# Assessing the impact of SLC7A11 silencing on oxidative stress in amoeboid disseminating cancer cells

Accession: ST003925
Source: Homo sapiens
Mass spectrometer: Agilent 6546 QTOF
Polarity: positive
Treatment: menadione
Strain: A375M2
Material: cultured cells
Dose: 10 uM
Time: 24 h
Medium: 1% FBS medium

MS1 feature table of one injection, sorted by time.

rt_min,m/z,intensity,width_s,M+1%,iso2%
9.94,504.240,8.0e3,6,-,-
9.94,323.035,6.5e3,6,-,-
9.94,253.116,6.4e3,8,-,-
9.94,379.206,5.9e3,7,-,-
9.94,853.998,5.7e3,11,94,-
9.97,609.303,9.4e3,6,-,-
9.97,310.159,7.9e3,5,-,-
9.97,288.178,6.9e3,5,-,-
9.97,372.217,6.2e3,7,-,-
9.99,196.915,1.0e4,32,-,-
9.99,1040.616,5.5e3,11,88,-
10.01,370.158,2.6e4,6,19,-
10.01,320.156,7.9e3,4,-,-
10.01,110.007,5.9e3,52,-,-
10.02,284.144,9.8e3,4,-,-
10.02,202.084,8.5e3,6,-,-
10.02,1170.638,5.1e3,7,-,-
10.04,133.031,2.7e4,6,-,-
10.04,539.262,1.3e4,6,31,-
10.04,732.493,1.0e4,5,60,-
10.04,644.416,9.4e3,5,42,-
10.04,313.050,8.8e3,7,-,-
10.04,510.994,7.4e3,6,-,-
10.04,438.206,5.8e3,4,-,-
10.04,330.188,5.1e3,4,-,-
10.06,319.067,2.5e4,7,-,-
10.06,489.013,1.4e4,5,-,-
10.06,202.105,1.2e4,5,-,-
10.06,227.100,9.8e3,6,-,-
10.06,186.056,6.4e3,4,-,-
10.06,526.960,6.4e3,5,-,-
10.06,247.109,6.0e3,5,-,-
10.06,199.106,5.6e3,7,-,-
10.06,110.059,5.4e3,8,-,-
10.07,564.354,1.3e4,5,32,-
10.07,139.085,5.9e3,5,-,-
10.09,414.127,2.3e4,6,-,-
10.09,712.408,1.7e4,8,85,-
10.09,453.340,1.2e4,6,28,-
10.09,267.118,1.1e4,9,-,-
